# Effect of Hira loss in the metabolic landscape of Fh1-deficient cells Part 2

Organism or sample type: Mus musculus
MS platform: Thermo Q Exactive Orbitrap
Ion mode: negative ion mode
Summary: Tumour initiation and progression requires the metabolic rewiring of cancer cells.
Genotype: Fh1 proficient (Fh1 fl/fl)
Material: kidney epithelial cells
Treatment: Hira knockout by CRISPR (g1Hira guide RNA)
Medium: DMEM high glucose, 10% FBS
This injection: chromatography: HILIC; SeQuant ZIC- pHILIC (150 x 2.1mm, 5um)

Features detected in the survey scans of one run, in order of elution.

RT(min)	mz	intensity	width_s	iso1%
0.16	128.036	8.7e5	11	-
0.21	117.019	4.0e5	17	-
0.29	80.965	2.9e5	38	-
0.29	86.000	9.2e4	5	-
0.31	73.030	8.0e5	15	-
0.31	91.040	2.4e5	24	-
0.36	106.041	1.6e5	10	-
0.40	128.035	8.2e5	8	-
0.53	112.052	4.1e5	28	-
0.55	117.019	4.2e5	14	-
0.63	73.030	8.6e5	22	-
0.63	87.009	3.9e5	43	-
0.65	112.052	4.3e5	82	-
0.67	118.051	2.1e5	56	-
0.72	98.025	6.3e5	32	-
0.76	85.030	5.7e5	17	-
0.78	117.019	4.1e5	9	-
0.78	123.902	8.5e4	42	-
0.82	128.035	8.5e5	10	-
0.84	73.030	8.6e5	17	-
0.86	87.009	3.6e5	9	-
0.91	380.187	7.4e4	59	-
0.93	106.041	2.0e5	8	-
0.93	83.025	1.5e5	9	-
0.93	101.057	6.9e4	29	-
0.97	172.958	1.6e5	64	-
1.01	85.030	5.5e5	39	-
1.08	224.093	6.5e4	70	-
1.10	170.997	5.9e5	8	-
1.10	101.064	6.9e4	33	-
1.14	393.769	1.3e5	7	-
1.14	793.504	1.2e5	7	-
1.14	871.534	1.0e5	6	-
1.14	791.490	7.8e4	5	-
1.16	797.535	7.2e5	11	54
1.16	465.305	7.1e5	9	33
1.16	810.531	7.1e5	9	46
1.16	769.505	6.2e5	9	55
1.16	743.489	5.5e5	9	51
1.16	795.520	3.7e5	9	51
1.16	717.473	3.3e5	9	44
1.16	719.489	3.0e5	9	-
1.16	840.578	2.8e5	9	50
1.16	873.550	2.8e5	7	40
1.16	806.500	2.2e5	9	-
1.16	819.520	1.9e5	10	-
1.16	767.488	1.3e5	6	-
1.16	463.266	1.1e5	5	-
1.16	822.536	1.1e5	6	79
1.16	379.754	1.1e5	9	-
1.16	782.499	1.1e5	7	-
1.16	817.505	7.7e4	5	-
1.18	732.483	8.4e5	11	45
1.18	857.521	8.2e5	10	53
1.18	535.284	8.0e5	9	31
1.18	758.500	7.0e5	10	44
1.18	784.516	5.0e5	9	49
1.18	489.278	4.3e5	10	31
1.18	807.504	4.2e5	9	-
1.18	808.513	4.0e5	9	36
1.18	799.551	4.0e5	10	61
1.18	273.128	3.5e5	11	28
1.18	831.505	2.1e5	10	-
1.18	832.512	1.9e5	7	-
1.18	666.062	1.3e5	9	-
1.18	855.505	1.3e5	10	-
1.18	881.522	1.1e5	6	-
1.18	392.762	9.4e4	6	-
1.18	741.473	7.9e4	7	-
1.20	742.541	8.5e5	18	46
1.20	738.510	7.2e5	18	46
1.20	752.562	7.1e5	18	44
1.20	776.550	6.9e5	19	-
1.20	768.558	6.1e5	19	52
1.20	720.498	5.4e5	15	47
1.20	802.562	4.4e5	19	-
1.20	645.451	3.7e5	16	40
1.20	826.561	3.0e5	17	49
1.20	829.581	2.8e5	19	-
1.20	673.481	2.6e5	17	-
1.20	736.493	2.6e5	15	-
1.20	728.560	2.5e5	20	43
1.20	892.573	2.5e5	13	38
1.20	535.521	2.0e5	14	31
1.20	367.359	1.8e5	14	-
1.20	672.499	1.6e5	23	-
1.20	635.490	1.4e5	11	-
1.20	339.327	1.4e5	15	-
1.20	858.624	1.2e5	18	-
1.20	850.563	9.5e4	7	-
1.20	669.402	9.3e4	6	-
1.22	714.509	8.8e5	18	44
1.22	870.590	8.7e5	16	-
1.22	740.526	7.1e5	15	43
1.22	716.525	6.9e5	16	45
1.22	534.490	6.2e5	11	47
1.22	599.360	5.0e5	13	36
1.22	806.556	4.5e5	19	-
1.22	866.557	4.4e5	18	48
1.22	700.530	4.0e5	18	41
1.22	688.494	3.8e5	18	41
1.22	854.592	3.6e5	16	59
1.22	840.541	3.4e5	15	45
1.22	698.515	3.1e5	20	35
1.22	644.600	3.0e5	11	40
1.22	894.589	2.8e5	14	41
1.22	754.576	2.8e5	16	-
1.22	696.499	2.8e5	18	40
1.22	804.541	2.8e5	14	44
1.22	712.494	2.6e5	15	-
1.22	686.478	2.6e5	18	-
1.22	874.620	2.5e5	18	50
1.22	852.575	2.4e5	19	61
1.22	814.525	2.0e5	15	-
1.22	653.407	1.9e5	9	45
1.22	646.615	1.9e5	16	54
1.22	796.559	1.5e5	16	-
1.22	835.591	1.3e5	7	-
1.22	643.436	1.1e5	11	-
1.22	824.548	1.1e5	9	-
1.22	878.595	8.9e4	12	-
1.22	409.312	8.4e4	5	-
1.22	90.955	7.2e4	6	-
1.22	805.490	6.5e4	6	-
1.24	868.573	7.3e5	16	48
1.24	726.546	6.6e5	16	48
1.24	698.559	6.3e5	16	45
1.24	536.506	6.3e5	11	33
1.24	832.609	3.5e5	18	39
1.24	365.343	2.3e5	11	-
1.24	896.603	1.6e5	16	-
1.24	637.506	1.6e5	9	-
1.24	355.286	1.4e5	13	-
1.24	754.541	1.1e5	6	-
1.24	508.474	1.0e5	9	-
1.24	696.544	1.0e5	9	-
1.24	703.549	9.9e4	9	-
1.24	91.179	9.0e4	9	-
1.24	618.584	8.2e4	7	-
1.24	251.202	7.9e4	15	-
1.24	663.522	7.6e4	5	-
1.24	728.524	6.6e4	11	-
1.26	339.200	8.8e5	15	18
1.26	830.593	5.8e5	18	50
1.26	828.578	5.1e5	19	-
1.26	872.605	5.0e5	20	48
1.26	279.233	4.5e5	15	21
1.26	311.100	3.8e5	14	-
1.26	671.468	3.1e5	19	42
1.26	832.572	2.9e5	15	48
1.26	778.525	2.6e5	18	-
1.26	856.609	2.4e5	19	57
1.26	309.280	2.1e5	15	-
1.26	609.475	1.8e5	13	-
1.26	303.233	1.5e5	14	-
1.26	307.265	1.5e5	18	-
1.26	397.227	1.4e5	10	-
1.26	780.539	1.3e5	14	-
1.26	730.540	9.4e4	9	-
1.26	337.206	8.8e4	13	-
1.26	381.232	8.2e4	7	-
1.26	830.555	7.7e4	9	-
1.26	91.177	6.8e4	7	-
1.29	297.153	9.3e5	13	19
1.29	326.234	9.1e5	15	21
1.29	777.551	2.5e5	19	-
1.29	269.249	2.5e5	15	-
1.29	807.560	2.0e5	19	-
1.29	353.201	1.7e5	14	-
1.29	737.497	1.6e5	20	-
1.29	616.472	1.4e5	20	-
1.29	699.495	1.4e5	19	-
1.29	433.141	1.2e5	7	-
1.29	483.275	1.2e5	15	-
1.29	815.529	1.1e5	14	-
1.29	251.149	1.1e5	16	-
1.29	360.240	1.0e5	11	-
1.29	507.274	1.0e5	14	-
1.29	313.105	9.0e4	5	-
1.29	329.249	7.8e4	11	-
1.29	718.532	7.1e4	11	-
1.31	805.581	5.1e5	19	-
1.31	871.592	4.0e5	18	-
1.31	305.249	2.6e5	19	-
1.31	343.322	2.4e5	16	-
1.31	297.244	2.2e5	14	-
1.31	803.565	2.1e5	20	-
1.31	735.532	2.0e5	14	-
1.31	313.079	1.8e5	16	-
1.31	834.587	1.8e5	20	-
1.31	481.258	1.8e5	10	-
1.31	702.545	1.7e5	21	-
1.31	238.072	1.4e5	9	-
1.31	745.558	1.0e5	12	-
1.31	88.064	9.5e4	11	-
1.31	88.062	9.0e4	10	-
1.33	342.229	5.6e5	13	20
1.33	761.548	5.0e5	18	-
1.33	269.132	5.0e5	11	21
1.33	404.151	4.6e5	16	35
